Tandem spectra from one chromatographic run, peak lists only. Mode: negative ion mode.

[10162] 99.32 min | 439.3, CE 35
>33% at m/z 421.8,421.1,395.4,393.2,381.4.
8-33% at m/z 438.9,420.5,403.3,399.2,394.2,384.9,379.2,377.7,355.6,349.3,331.6,269.3,266.4,237.2.
<8% at m/z 295.4,155.2,130.0.

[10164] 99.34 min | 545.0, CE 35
>33% at m/z 482.1.
8-33% at m/z 527.4,481.3.
<8% at m/z 545.0,529.2,528.2,509.3,502.5,501.4,500.4,491.5,474.2,472.6.

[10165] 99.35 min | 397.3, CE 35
>33% at m/z 380.0,379.1,343.4,325.4.
8-33% at m/z 377.3,361.9,361.1,355.1,353.4,341.3,339.6,335.5,309.3,151.2.
<8% at m/z 397.2,382.3,375.6,354.2,323.1,312.1,282.4,239.3.

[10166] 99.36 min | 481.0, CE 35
>33% at m/z 331.2,281.0,169.0.
8-33% at m/z 481.1,463.5,282.1,219.0.
<8% at m/z 465.5,464.5,454.6,449.5,437.4,436.3,435.4,391.0,390.3,332.2,286.9,231.0,229.0,220.0,169.9.

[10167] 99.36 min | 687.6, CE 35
>33% at m/z 643.9,643.2.
8-33% at m/z 673.1,672.2,671.6,574.9.
<8% at m/z 674.5,670.7,669.2,641.6,635.4,582.2,581.2,573.6,540.4,498.1,416.2,393.6,375.1,353.1,340.5,327.4.

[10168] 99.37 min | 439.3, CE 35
>33% at m/z 421.6,420.6.
8-33% at m/z 401.3,396.3,395.2,393.2,386.8,381.3,377.4,367.4,343.8,333.4,291.4,255.0,228.3.
<8% at m/z 403.2,398.9,398.1,384.8,241.0,215.3,198.1.

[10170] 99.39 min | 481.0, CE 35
>33% at m/z 331.0,281.0,169.0.
8-33% at m/z 481.1,435.5,219.0.
<8% at m/z 464.3,463.3,450.7,449.2,437.2,436.4,392.2,381.1,332.1,282.1,269.1,231.2,220.1.

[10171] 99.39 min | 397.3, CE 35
>33% at m/z 379.9,379.0,343.3,325.3.
8-33% at m/z 377.2,362.0,361.0,353.4,335.4.
<8% at m/z 381.6,375.1,367.5,359.2,355.1,351.1,339.3,337.4,327.5,311.3,281.2,271.6,167.1.

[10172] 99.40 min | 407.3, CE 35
>33% at m/z 389.3.

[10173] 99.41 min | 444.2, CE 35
>33% at m/z 388.5,387.4.
8-33% at m/z 426.7,425.7,408.5,398.1,389.4,356.5,354.3.
<8% at m/z 444.2,439.2,437.2,416.7,407.3,400.2,399.3,390.6,353.2,346.0,276.1,251.2,143.1.

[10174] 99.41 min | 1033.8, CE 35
>33% at m/z 1016.5,979.3,961.0,951.4,938.5,765.0.
8-33% at m/z 521.5.

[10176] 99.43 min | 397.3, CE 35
>33% at m/z 379.3,343.3,325.3.
8-33% at m/z 380.3,378.4,353.3,339.6,195.1,143.2.
<8% at m/z 377.1,361.0,359.3,354.0,351.1,349.4,341.0,335.5,333.0,331.3,327.5,244.1,139.1.

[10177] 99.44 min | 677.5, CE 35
>33% at m/z 661.4,643.4,635.6,617.7.
8-33% at m/z 646.0,633.6,622.9,619.9,611.8,606.3,599.6,595.1,589.7,433.4,427.1,425.3,411.3,383.6,356.2,271.3,229.2.
<8% at m/z 633.0.

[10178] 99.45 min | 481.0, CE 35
>33% at m/z 331.1,281.1,169.0.
8-33% at m/z 481.2,463.5,219.0.
<8% at m/z 464.4,449.3,445.3,439.2,437.6,436.8,435.6,377.2,354.4,332.1,282.1,231.0,219.9.

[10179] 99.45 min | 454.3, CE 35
>33% at m/z 408.4.
8-33% at m/z 407.5.
<8% at m/z 436.2,435.4.

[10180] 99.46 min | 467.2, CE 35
>33% at m/z 449.4.
8-33% at m/z 450.4.
<8% at m/z 452.6,451.3,448.7,431.3,423.2,421.2.

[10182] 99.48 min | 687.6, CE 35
>33% at m/z 641.7.
<8% at m/z 671.2,669.5,625.9.

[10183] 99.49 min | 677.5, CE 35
>33% at m/z 662.5,661.6,660.9,635.8,633.5,414.2,409.2,271.2.
8-33% at m/z 663.3,651.8,643.8,636.4,634.5,617.8,616.8,602.8,585.6,571.4,465.3,337.4,322.2,299.3.

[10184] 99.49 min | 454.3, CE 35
>33% at m/z 408.4.
8-33% at m/z 407.6.
<8% at m/z 436.0,434.6,410.4.

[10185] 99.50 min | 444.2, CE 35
>33% at m/z 389.5,388.5,387.4.
8-33% at m/z 426.3,415.9,400.3,399.3,390.5,356.2.
<8% at m/z 428.6,425.6,414.7,408.1,372.3,366.7,334.4,326.1,270.4,257.2,251.5,220.1,142.9.

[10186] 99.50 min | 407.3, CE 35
>33% at m/z 389.4.

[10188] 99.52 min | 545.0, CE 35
>33% at m/z 481.1.
<8% at m/z 500.4.

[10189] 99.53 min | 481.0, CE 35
>33% at m/z 331.1,281.1,169.0.
8-33% at m/z 449.5,434.5,219.0.
<8% at m/z 477.3,465.0,463.4,462.4,451.2,448.6,445.9,435.5,421.5,419.4,407.7,382.5,332.1,282.1,231.0,196.7.

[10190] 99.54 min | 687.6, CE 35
>33% at m/z 641.7.
<8% at m/z 671.4,669.8,652.6,433.9.

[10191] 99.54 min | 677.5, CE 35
>33% at m/z 661.1.
8-33% at m/z 663.6,662.0,643.6,635.1,633.1,621.5,605.9,595.3,452.7,410.5,297.5,271.2.
<8% at m/z 637.4,620.0,615.3,611.6,531.5,463.4,441.4,411.2,237.9.

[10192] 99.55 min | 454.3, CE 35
>33% at m/z 408.5.
8-33% at m/z 407.5.
<8% at m/z 436.2,435.4,391.5,200.9.

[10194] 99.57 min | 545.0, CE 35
>33% at m/z 481.2.
<8% at m/z 527.3,501.3,500.5,499.5.

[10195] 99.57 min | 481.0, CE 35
>33% at m/z 331.1,281.1,169.0.
8-33% at m/z 463.5,434.4,231.1,219.0.
<8% at m/z 462.5,449.4,444.9,435.7,435.0,423.4,418.3,407.5,362.4,332.2,282.1,269.1,235.2,215.1.

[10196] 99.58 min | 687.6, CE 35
>33% at m/z 641.7.
<8% at m/z 687.7,671.3,669.7,615.6.

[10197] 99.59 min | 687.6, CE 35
>33% at m/z 642.8.
8-33% at m/z 641.8.
<8% at m/z 684.5,673.3,672.0,670.3,620.4,606.2,581.0,578.5,541.4,435.0,327.0.

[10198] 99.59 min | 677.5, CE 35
>33% at m/z 660.2,632.5.
8-33% at m/z 677.8,661.1,642.1,635.3,619.2,597.6,529.4,521.6,509.5,490.4,474.4,427.0,411.0,410.1,396.7,362.4,299.0.
<8% at m/z 657.3,636.2,514.4.

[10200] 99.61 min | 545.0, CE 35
>33% at m/z 481.2.
<8% at m/z 527.5,526.6,501.3,500.2,499.2.

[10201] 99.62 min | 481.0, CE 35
>33% at m/z 331.1,281.1,169.0.
8-33% at m/z 463.3,449.4,219.1.
<8% at m/z 481.2,464.1,437.2,436.3,435.2,434.5,423.5,413.3,393.3,387.3,381.2,332.1,282.0,269.0,231.0,181.0.

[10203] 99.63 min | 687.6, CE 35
>33% at m/z 642.7.
<8% at m/z 673.4,672.4,671.7,670.7,669.8,643.4,626.7,620.4,607.2,602.3,581.2,551.6,431.1.

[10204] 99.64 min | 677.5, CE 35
>33% at m/z 660.2,632.3,564.9.
8-33% at m/z 661.5,637.1,614.3,598.5,569.1,507.2,382.3.
<8% at m/z 634.5,624.2,610.7,604.7,589.8,554.0,552.6,517.1,498.4,411.1,365.0,300.3.

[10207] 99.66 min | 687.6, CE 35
>33% at m/z 642.7.
<8% at m/z 670.4,655.3,652.5,646.2,581.3.

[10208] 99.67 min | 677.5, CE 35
>33% at m/z 660.3,659.2,633.7,632.6,615.8,614.3.
8-33% at m/z 671.3,644.5,642.7,637.9,631.2,616.8,522.0,437.5,384.4,380.2,377.4,340.6.
<8% at m/z 661.4,652.1,303.2,193.4.

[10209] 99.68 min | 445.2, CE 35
>33% at m/z 381.2.
8-33% at m/z 439.4,429.0,427.3,426.6,407.3,403.0,401.3,390.4,389.4,388.4,383.0,353.2,277.0,179.8.
<8% at m/z 440.2,416.7,415.8,409.5,408.8,335.4,271.4.

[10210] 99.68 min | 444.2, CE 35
>33% at m/z 388.3,387.5.
8-33% at m/z 426.5,425.3,418.3,416.8,408.5,400.4,399.7,398.0,389.4,381.6,355.9,354.5,324.6,270.2,180.2,178.9.
<8% at m/z 401.5,355.3,328.5,248.2.

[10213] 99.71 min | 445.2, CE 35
>33% at m/z 381.1.
8-33% at m/z 389.6,388.7,339.3.
<8% at m/z 430.4,427.5,426.6,417.3,409.3,401.3,399.0,390.5,387.3,382.5,355.1,353.5,336.9,335.5,319.3,283.5,180.1,151.0.

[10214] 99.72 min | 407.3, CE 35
>33% at m/z 389.4.

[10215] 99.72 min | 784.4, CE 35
>33% at m/z 455.3,454.3.
8-33% at m/z 767.0,749.6,748.5,740.5.
<8% at m/z 781.7,776.5,768.4,767.7,742.0,741.4,739.2,710.7,699.3,697.6,696.9,681.6,667.2,530.8,440.4,439.2.

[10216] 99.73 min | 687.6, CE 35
>33% at m/z 643.7.
8-33% at m/z 671.6,642.9,581.1.
<8% at m/z 684.2,673.6,672.6,662.8,653.3,617.4,605.3,601.2,585.8,582.2,580.1,407.1,329.5,325.4,317.3,299.5,285.2,241.1.

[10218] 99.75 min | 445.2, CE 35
>33% at m/z 388.3,381.1.
8-33% at m/z 427.9,427.0,409.3,399.2,398.1,391.4,389.5,383.3,373.1,357.4,355.3,353.4,339.5,335.4,277.4,271.3.
<8% at m/z 392.6,386.3,329.1,327.5.

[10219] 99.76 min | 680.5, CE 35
>33% at m/z 662.4,633.6.
8-33% at m/z 644.4,637.0,634.5,622.5,614.6,613.1,612.2,592.3,577.3,549.6,543.2,541.0,518.0,500.2,431.5,425.2,413.0,339.3,311.3,263.6.

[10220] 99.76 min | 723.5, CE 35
>33% at m/z 706.2,705.3.
8-33% at m/z 723.7,717.3,687.3,685.8,655.4,651.4,637.0,579.4,555.9,409.3,387.4,339.5,335.7,315.0,297.5,253.0.
<8% at m/z 688.4,669.0,611.7,600.7.

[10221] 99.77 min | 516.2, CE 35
>33% at m/z 497.6,472.3,470.3.
8-33% at m/z 513.3,501.3,499.4,498.3,489.5,488.3,481.0,463.1,460.7,457.3,454.0,422.5,267.2.
<8% at m/z 462.4,432.8,425.4,405.5,263.1,261.2.

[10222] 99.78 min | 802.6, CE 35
>33% at m/z 742.5.
8-33% at m/z 756.4,746.5.
<8% at m/z 787.5,785.0,780.2,774.5,767.6,758.7,754.0,748.4,743.8,743.2,738.2,702.6,671.5,653.6,480.3,472.2,444.5,370.7,248.1.

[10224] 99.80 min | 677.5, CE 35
>33% at m/z 660.3,659.4,631.1.
8-33% at m/z 648.5,643.6,641.5,633.8,629.4,609.4,607.0,601.3,597.5,575.6,482.9,462.8,453.3,423.1.
<8% at m/z 675.5,613.0,593.1,588.8,373.1.

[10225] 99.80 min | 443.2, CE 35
>33% at m/z 425.3,407.4,387.3.
8-33% at m/z 424.4,398.2,389.4,371.2,355.2,353.3,335.4,293.3,277.3,269.5,229.2.
<8% at m/z 403.6,401.7,399.2,373.3,337.3,261.6,259.4,237.3.

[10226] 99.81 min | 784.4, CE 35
>33% at m/z 455.4,454.2.
8-33% at m/z 749.7.
<8% at m/z 768.0,767.1,748.6,741.6,740.8,731.5,713.8,706.4,530.1,503.0,486.9,439.5.

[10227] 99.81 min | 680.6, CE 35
>33% at m/z 680.8,662.0,636.2,634.5,492.5,455.5,413.3,380.9.
8-33% at m/z 673.0,664.5,663.0,649.2,644.4,601.2,594.3,578.4,564.0,530.0,476.5,321.8,299.2,271.5.

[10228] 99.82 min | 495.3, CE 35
>33% at m/z 477.3,431.1.
8-33% at m/z 478.4.
<8% at m/z 495.0,493.7,480.4,479.3,476.6,459.4,452.4,451.6,451.0,450.1,449.1,437.4,435.5,411.3,359.4,353.8,345.8,323.3.

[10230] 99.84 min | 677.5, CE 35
>33% at m/z 659.4.
8-33% at m/z 662.2,641.6,639.3,633.3,631.2,611.0,610.4,609.4,593.4,592.1,579.3,538.8,349.5,313.3.
<8% at m/z 636.4,634.3,605.3,602.5,597.8,464.2,379.9.

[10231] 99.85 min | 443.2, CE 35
>33% at m/z 425.2,407.4,387.4,353.4.
8-33% at m/z 399.6,399.0,389.3,374.3,337.4,301.2,242.9.
<8% at m/z 433.1,416.5,397.7,388.5,385.3,352.6,351.3,317.1,295.0,277.4,197.1.

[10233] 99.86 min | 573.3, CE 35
>33% at m/z 519.5.
8-33% at m/z 555.4.
<8% at m/z 556.6,541.6,537.4,535.5,529.2,527.3,505.2,489.4,450.9,443.4.

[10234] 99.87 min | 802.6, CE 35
>33% at m/z 742.5.
8-33% at m/z 756.3.
<8% at m/z 799.8,784.7,783.7,760.7,760.0,758.2,743.2,740.5,689.0,655.7,565.5,561.6,550.2,482.4,466.6,339.2,279.5.

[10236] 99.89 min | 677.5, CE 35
>33% at m/z 659.1,647.8,630.9,613.2,605.4,593.3,587.9.
8-33% at m/z 677.7,659.8,641.0,631.7,608.3,601.3,596.5,585.4,576.1,521.7,497.9,473.2,434.3,392.3,331.1.

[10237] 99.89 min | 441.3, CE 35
>33% at m/z 425.4,407.4,387.4,353.2.
8-33% at m/z 424.7,399.5,397.4,389.5,388.8,355.3,339.2,295.3,293.1,253.3.
<8% at m/z 414.3,396.6,381.4,369.7,347.5,337.3,335.1,176.6.

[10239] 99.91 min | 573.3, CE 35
>33% at m/z 519.6.
8-33% at m/z 555.6.
<8% at m/z 535.3,529.9,529.2,522.5,513.2,496.2,493.3,484.8,287.2.

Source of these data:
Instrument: LTQ-FT (Thermo Fisher Scientific)
Sample: a blank or control run
Data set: LC-MS analysis of parsley
